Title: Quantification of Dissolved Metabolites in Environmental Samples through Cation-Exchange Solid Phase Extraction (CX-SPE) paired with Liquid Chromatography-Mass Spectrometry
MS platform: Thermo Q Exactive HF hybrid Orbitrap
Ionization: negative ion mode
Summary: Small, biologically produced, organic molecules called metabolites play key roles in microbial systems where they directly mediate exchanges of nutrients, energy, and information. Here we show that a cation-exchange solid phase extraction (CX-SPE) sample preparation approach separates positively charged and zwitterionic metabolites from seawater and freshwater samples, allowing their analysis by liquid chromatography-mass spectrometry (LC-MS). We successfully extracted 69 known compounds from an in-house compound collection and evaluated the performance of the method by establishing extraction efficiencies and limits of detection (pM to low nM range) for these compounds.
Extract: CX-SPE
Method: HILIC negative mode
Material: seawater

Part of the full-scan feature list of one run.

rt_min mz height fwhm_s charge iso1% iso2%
3.68 265.148 7.7e4 54 - - -
3.68 146.965 5.4e4 41 - - -
3.68 193.073 5.2e4 25 - - -
3.69 108.056 1.9e5 23 - - -
3.69 134.071 1.5e5 17 - - -
3.69 189.981 9.1e4 11 - - -
3.69 122.071 8.0e4 11 - - -
3.69 123.019 5.6e4 22 - - -
3.69 200.057 5.4e4 49 - - -
3.69 223.073 5.4e4 15 - - -
3.69 230.105 5.4e4 24 - - -
3.69 124.059 4.1e4 24 - - -
3.69 124.039 4.1e4 17 - - -
3.69 146.046 4.0e4 22 - - -
3.71 61.998 7.7e4 12 - - -
3.71 127.076 6.5e4 7 - - -
3.71 165.041 4.7e4 21 - - -
3.73 149.046 1.5e5 26 - - -
3.73 155.070 1.3e5 4 - - -
3.73 246.008 7.3e4 7 - - -
3.73 203.018 6.7e4 8 - - -
3.73 134.054 4.0e4 17 - - -
3.74 150.067 3.3e5 22 - - -
3.74 66.009 2.5e5 23 - - -
3.74 123.067 1.8e5 12 - - -
3.74 185.082 1.3e5 32 - - -
3.74 225.089 9.6e4 25 - - -
3.74 104.024 9.6e4 9 - - -
3.74 161.046 9.3e4 24 - - -
3.74 142.040 8.1e4 19 - - -
3.74 199.062 8.1e4 8 - - -
3.74 199.073 7.0e4 20 - - -
3.74 170.046 5.9e4 16 - - -
3.74 146.055 5.8e4 11 - - -
3.74 201.089 5.3e4 9 - - -
3.74 139.014 5.2e4 4 - - -
3.74 191.057 5.0e4 51 - - -
3.74 255.100 4.7e4 24 - - -
3.74 215.068 4.1e4 13 - - -
3.76 202.978 1.3e5 9 - - -
3.76 61.036 7.3e4 65 - - -
3.76 94.962 4.7e4 42 - - -
3.76 121.059 4.4e4 7 - - -
3.76 228.205 4.1e4 26 - - -
3.77 141.001 1.3e5 16 - - -
3.77 167.053 1.1e5 5 - - -
3.77 461.068 8.2e4 6 - - -
3.77 289.972 4.6e4 4 - - -
3.79 90.009 2.9e5 9 - - -
3.79 226.990 2.4e5 6 - - -
3.79 439.086 1.8e5 6 - - -
3.79 209.987 1.7e5 5 - - -
3.79 108.019 1.5e5 10 - - -
3.79 210.078 1.2e5 10 - - -
3.79 146.035 1.1e5 16 - - -
3.79 183.067 9.6e4 14 - - -
3.79 153.030 9.1e4 23 - - -
3.79 150.055 7.5e4 7 - - -
3.79 115.029 6.8e4 11 - - -
3.79 155.035 6.7e4 6 - - -
3.79 61.027 6.6e4 23 - - -
3.79 188.057 6.2e4 28 - - -
3.79 176.057 5.4e4 55 - - -
3.79 187.073 5.3e4 14 - - -
3.79 182.046 5.0e4 22 - - -
3.79 221.155 4.9e4 15 - - -
3.79 215.093 4.5e4 18 - - -
3.79 218.105 4.2e4 22 - - -
3.80 89.013 1.7e5 11 - - -
3.80 103.039 1.5e5 24 - - -
3.80 161.082 1.3e5 10 - - -
3.80 190.073 1.3e5 15 - - -
3.80 201.077 1.1e5 17 - - -
3.80 121.954 1.0e5 10 - - -
3.80 204.089 7.2e4 21 - - -
3.80 212.878 5.4e4 54 - - -
3.80 95.013 4.5e4 5 - - -
3.80 197.083 4.1e4 14 - - -
3.80 211.062 4.1e4 6 - - -
3.82 157.086 1.1e5 6 - - -
3.82 156.056 1.0e5 11 - - -
3.82 141.961 8.8e4 9 - - -
3.82 122.975 7.6e4 7 - - -
3.82 207.066 6.9e4 5 - - -
3.82 243.992 6.4e4 19 - - -
3.82 227.148 5.8e4 37 - - -
3.82 170.976 5.4e4 8 - - -
3.82 193.050 4.7e4 16 - - -
3.82 147.056 4.3e4 26 - - -
3.82 261.114 4.0e4 29 - - -
3.83 95.951 1.2e5 8 - - -
3.83 93.972 8.9e4 11 - - -
3.85 152.035 8.0e4 11 - - -
3.85 122.071 4.3e4 15 - - -
3.85 129.030 4.0e4 63 - - -
3.87 200.002 1.8e5 10 - - -
3.87 269.042 9.1e4 7 - - -
3.87 135.044 4.1e4 42 - - -
3.87 108.995 4.0e4 20 - - -
3.88 138.066 2.4e5 7 - - -
3.88 76.987 1.2e5 23 - - -
3.88 84.019 1.1e5 5 - - -
3.88 110.043 9.7e4 5 - - -
3.88 167.038 7.4e4 15 - - -
3.88 113.023 7.4e4 17 - - -
3.88 183.008 7.3e4 18 - - -
3.88 198.954 5.1e4 11 - - -
3.88 94.997 4.5e4 82 - - -
3.88 124.039 4.1e4 19 - - -
3.90 209.999 2.5e5 47 - - -
3.90 174.954 7.0e4 92 - - -
3.90 213.520 6.8e4 17 - - -
3.90 258.922 6.0e4 65 - - -
3.91 61.001 3.2e5 7 - - -
3.91 194.076 1.2e5 39 - - -
3.91 164.035 1.0e5 11 - - -
3.91 100.003 5.7e4 9 - - -
3.93 194.906 1.3e5 107 - - -
3.93 183.004 4.0e4 15 - - -
3.94 119.034 7.2e4 18 - - -
3.94 283.629 5.8e4 179 - - -
3.94 285.271 4.0e4 61 - - -
3.96 115.039 3.1e5 46 - - -
3.96 208.934 2.4e5 67 - - -
3.96 167.053 1.7e5 10 - - -
3.96 210.501 6.4e4 10 - - -
3.96 151.039 4.5e4 17 - - -
3.98 167.997 4.0e4 13 - - -
3.99 82.953 5.2e4 11 - - -
4.02 116.029 1.4e5 6 - - -
4.05 156.066 6.3e4 40 - - -
4.07 61.027 6.0e4 11 - - -
4.07 170.082 4.2e4 63 - - -
4.08 227.144 5.3e4 13 - - -
4.10 197.009 5.2e4 20 - - -
4.10 216.994 4.3e4 24 - - -
4.12 326.115 4.5e4 12 - - -
4.13 61.998 7.6e4 22 - - -
4.13 227.145 5.5e4 9 - - -
4.15 166.014 4.5e4 27 - - -
4.15 379.138 4.4e4 55 - - -
4.15 94.963 4.1e4 34 - - -
4.16 243.008 7.4e4 21 - - -
4.16 108.044 7.2e4 34 - - -
4.18 186.078 2.8e5 7 - - -
4.18 144.056 2.0e5 5 - - -
4.18 162.067 2.0e5 8 - - -
4.18 175.062 1.9e5 8 - - -
4.18 89.013 1.7e5 5 - - -
4.18 202.073 1.3e5 7 - - -
4.18 119.061 1.2e5 8 - - -
4.18 225.089 1.2e5 17 - - -
4.18 183.067 1.1e5 5 - - -
4.18 191.093 8.9e4 7 - - -
4.18 156.056 8.6e4 6 - - -
4.18 224.093 8.1e4 12 - - -
4.18 204.089 7.6e4 21 - - -
4.18 239.106 7.2e4 6 - - -
4.18 138.030 7.0e4 17 - - -
4.18 260.130 5.9e4 55 - - -
4.18 194.046 5.3e4 14 - - -
4.18 181.991 5.1e4 20 - - -
4.18 149.083 5.0e4 20 - - -
4.18 189.089 4.5e4 18 - - -
4.18 167.002 4.4e4 15 - - -
4.19 93.008 2.5e5 4 - - -
4.19 108.056 2.3e5 7 - - -
4.19 108.019 2.3e5 4 - - -
4.19 187.062 1.8e5 5 - - -
4.19 216.089 1.2e5 6 - - -
4.19 227.105 7.6e4 23 - - -
4.19 179.057 5.5e4 24 - - -
4.19 151.051 4.9e4 16 - - -
4.19 269.103 4.7e4 71 - - -
4.21 242.013 2.7e5 11 - - -
4.21 167.053 1.6e5 17 - - -
4.21 210.932 1.0e5 83 - - -
4.21 293.177 9.4e4 54 - - -
4.21 166.957 5.9e4 29 - - -
4.21 250.145 5.3e4 24 - - -
4.21 175.018 4.2e4 15 - - -
4.23 256.029 1.5e5 15 - - -
4.23 192.030 9.2e4 16 - - -
4.23 212.132 7.2e4 67 - - -
4.23 167.836 6.5e4 24 - - -
4.24 61.027 6.1e4 16 - - -
4.24 147.019 4.8e4 60 - - -
4.26 197.083 5.8e4 9 - - -
4.26 148.070 4.2e4 20 - - -
4.27 146.072 2.0e5 6 - - -
4.27 135.056 1.3e5 12 - - -
4.27 210.019 1.2e5 12 - - -
4.29 199.098 6.1e4 41 - - -
4.29 212.017 5.7e4 14 - - -
4.29 99.055 5.1e4 27 - - -
4.32 155.942 1.1e5 11 - - -
4.32 164.002 4.9e4 18 - - -
4.33 175.062 2.8e5 7 - - -
4.33 111.055 2.7e5 8 - - -
4.33 138.066 2.6e5 8 - - -
4.33 135.067 2.5e5 9 - - -
4.33 108.056 2.5e5 13 - - -
4.33 123.067 2.4e5 3 - - -
4.33 162.067 2.4e5 8 - - -
4.33 96.056 2.3e5 14 - - -
4.33 65.997 2.3e5 14 - - -
4.33 108.019 2.1e5 8 - - -
4.33 134.072 2.1e5 7 - - -
4.33 198.078 2.1e5 17 - - -
4.33 97.040 1.9e5 8 - - -
4.33 172.062 1.9e5 15 - - -
4.33 162.078 1.8e5 12 - - -
4.33 202.073 1.6e5 7 - - -
4.33 104.024 1.6e5 4 - - -
4.33 190.073 1.5e5 7 - - -
4.33 173.046 1.4e5 11 - - -
4.33 184.062 1.4e5 15 - - -
4.33 160.062 1.3e5 7 - - -
4.33 125.035 1.2e5 12 - - -
4.33 165.078 1.2e5 7 - - -
4.33 188.057 9.8e4 5 - - -
4.33 228.089 9.7e4 18 - - -
4.33 84.019 9.4e4 16 - - -
4.33 230.105 9.0e4 15 - - -
4.33 98.035 8.8e4 11 - - -
4.33 152.046 7.4e4 20 - - -
4.33 201.089 6.9e4 11 - - -
4.33 178.062 6.5e4 8 - - -
4.33 147.031 6.4e4 19 - - -
4.33 187.073 6.2e4 14 - - -
4.33 255.100 5.9e4 12 - - -
4.33 150.030 5.9e4 22 - - -
4.33 84.044 5.8e4 8 - - -
4.33 176.057 5.6e4 10 - - -
4.33 229.084 5.6e4 21 - - -
4.33 159.030 5.5e4 9 - - -
4.33 164.057 5.4e4 11 - - -
4.33 215.068 5.4e4 11 - - -
4.33 139.062 5.1e4 18 - - -
4.33 61.009 4.2e4 11 - - -
4.33 126.030 4.1e4 11 - - -
4.35 107.024 3.0e5 7 - - -
4.35 177.078 2.8e5 13 - - -
4.35 90.009 2.8e5 11 - - -
4.35 149.046 2.6e5 7 - - -
4.35 189.078 2.3e5 7 - - -
4.35 144.056 2.2e5 12 - - -
4.35 173.083 2.2e5 13 - - -
4.35 121.040 2.2e5 7 - - -
4.35 67.029 2.0e5 11 - - -
4.35 116.024 1.9e5 19 - - -
4.35 161.083 1.8e5 12 - - -
4.35 200.094 1.5e5 14 - - -
4.35 174.078 1.4e5 10 - - -
4.35 160.051 1.4e5 11 - - -
4.35 69.008 1.4e5 8 - - -
4.35 158.047 1.3e5 15 - - -
4.35 161.046 1.3e5 7 - - -
4.35 191.093 1.1e5 10 - - -
4.35 151.062 1.1e5 6 - - -
4.35 94.040 1.1e5 8 - - -
4.35 146.035 1.1e5 21 - - -
4.35 135.030 1.0e5 6 - - -
4.35 188.094 1.0e5 11 - - -
4.35 79.029 9.6e4 15 - - -
4.35 122.071 9.1e4 10 - - -
4.35 199.073 9.1e4 12 - - -
4.35 139.051 9.0e4 7 - - -
4.35 174.067 9.0e4 16 - - -
4.35 76.987 8.7e4 9 - - -
4.35 93.045 8.1e4 4 - - -
4.35 140.046 8.1e4 10 - - -
4.35 117.019 8.1e4 12 - - -
4.35 146.046 8.0e4 9 - - -
4.35 137.046 7.8e4 9 - - -
4.35 243.100 7.7e4 10 - - -
4.35 176.082 7.5e4 12 - - -
4.35 164.046 7.1e4 9 - - -
4.35 123.019 6.9e4 13 - - -
4.35 84.027 6.8e4 20 - - -
4.35 155.035 6.4e4 17 - - -
4.35 95.060 6.1e4 19 - - -
4.35 117.045 6.1e4 34 - - -
4.35 76.003 5.8e4 13 - - -
4.35 115.050 5.6e4 5 - - -
4.35 178.054 5.5e4 8 - - -
4.35 182.046 5.2e4 12 - - -
4.35 215.105 5.0e4 12 - - -
4.35 251.105 4.6e4 8 - - -
4.35 223.074 4.5e4 18 - - -
4.35 240.089 4.2e4 12 - - -
4.37 141.001 1.4e5 29 - - -
4.37 283.639 7.7e4 183 - - -
4.37 140.985 6.2e4 20 - - -
4.37 108.995 6.1e4 23 - - -
4.38 125.899 4.1e4 12 - - -
4.38 257.116 4.1e4 6 - - -
4.40 199.987 7.5e4 10 - - -
4.41 165.981 5.8e4 7 - - -
4.43 137.035 2.8e5 20 1 11 -
4.43 139.998 1.6e5 12 - - -
4.43 227.141 6.4e4 18 - - -
4.43 386.183 4.2e4 32 - - -
4.44 167.053 1.5e5 28 - - -
4.44 256.065 5.8e4 28 - - -
4.44 78.973 4.8e4 22 - - -
4.44 225.077 4.6e4 44 - - -
4.44 285.271 4.1e4 30 - - -
4.48 169.834 6.5e4 25 - - -
4.48 163.014 5.3e4 14 - - -
4.48 171.831 4.1e4 10 - - -
4.51 167.001 4.4e4 10 - - -
4.52 122.035 2.8e5 4 - - -
4.52 93.008 1.4e5 6 - - -
4.52 226.018 6.0e4 21 - - -
4.52 223.018 4.7e4 13 - - -
4.52 248.080 4.1e4 8 - - -
4.55 154.025 4.1e4 10 - - -
4.58 74.024 1.2e5 30 - - -
4.58 205.007 4.7e4 27 - - -
4.58 189.089 4.4e4 6 - - -
4.60 94.997 4.6e4 19 - - -
4.62 188.939 6.5e4 31 - - -
4.62 110.939 5.2e4 53 - - -
4.62 109.941 5.1e4 32 - - -
4.65 168.992 1.5e5 59 - - -
4.65 61.027 6.9e4 18 - - -
4.65 312.012 6.7e4 27 - - -
4.65 88.039 5.6e4 76 - - -
4.65 189.012 5.2e4 15 - - -
4.65 155.946 5.0e4 36 - - -
4.66 286.913 9.2e4 64 - - -
4.66 238.128 6.8e4 72 - - -
4.66 326.188 4.9e4 25 - - -
4.66 111.008 4.0e4 25 - - -
4.68 136.942 5.3e4 45 - - -
4.68 94.962 4.1e4 28 - - -
4.69 232.925 1.1e5 66 - - -
4.69 125.899 4.4e4 23 - - -
4.69 288.910 4.2e4 28 - - -
4.71 173.957 1.1e5 66 - - -
4.73 261.097 1.8e5 35 - - -
4.73 265.896 1.2e5 11 - - -
4.73 199.062 5.8e4 18 - - -
4.73 221.155 4.7e4 27 - - -
4.74 312.173 4.5e4 24 - - -
4.76 378.146 7.0e4 23 - - -
4.76 194.940 5.5e4 23 - - -
4.76 219.992 4.7e4 13 - - -
4.77 150.030 5.1e4 23 - - -
4.77 61.027 5.0e4 8 - - -
4.79 239.140 1.4e5 87 - - -
4.79 119.061 1.4e5 8 - - -
4.79 229.993 6.7e4 36 - - -
4.79 328.156 5.4e4 115 - - -
4.79 116.959 4.1e4 9 - - -
4.80 177.078 3.3e5 8 - - -
4.80 175.062 3.1e5 17 - - -
4.80 107.024 3.1e5 8 - - -
4.80 123.067 3.0e5 4 - - -
4.80 96.056 2.9e5 8 - - -
4.80 138.066 2.8e5 8 - - -
4.80 144.056 2.7e5 8 - - -
4.80 172.062 2.7e5 8 - - -
4.80 146.072 2.7e5 8 - - -
4.80 162.078 2.7e5 8 - - -
4.80 108.019 2.6e5 13 - - -
4.80 173.083 2.5e5 8 - - -
4.80 93.008 2.5e5 6 - - -
4.80 149.046 2.4e5 17 - - -
4.80 134.071 2.3e5 8 - - -
4.80 162.067 2.3e5 8 - - -
4.80 65.997 2.2e5 20 - - -
4.80 121.040 2.2e5 5 - - -
4.80 116.024 2.0e5 6 - - -
4.80 67.029 1.9e5 20 - - -
4.80 190.073 1.8e5 8 - - -
4.80 161.083 1.8e5 22 - - -
4.80 89.013 1.7e5 6 - - -
4.80 200.094 1.7e5 8 - - -
4.80 160.062 1.6e5 11 - - -
4.80 160.051 1.6e5 8 - - -
4.80 210.078 1.6e5 5 - - -
4.80 161.046 1.6e5 17 - - -
4.80 104.024 1.4e5 8 - - -
4.80 119.024 1.4e5 8 - - -
4.80 79.029 1.4e5 5 - - -
4.80 167.053 1.2e5 6 - - -
4.80 148.062 1.2e5 8 - - -
4.80 76.987 1.2e5 7 - - -
4.80 156.056 1.1e5 5 - - -
4.80 188.094 1.1e5 11 - - -
4.80 142.040 1.1e5 6 - - -
4.80 203.093 1.1e5 8 - - -
4.80 94.040 1.1e5 12 - - -
4.80 164.082 1.0e5 8 - - -
4.80 158.072 9.7e4 10 - - -
4.80 164.046 9.1e4 11 - - -
4.80 188.057 8.9e4 27 - - -
4.80 120.019 8.9e4 7 - - -
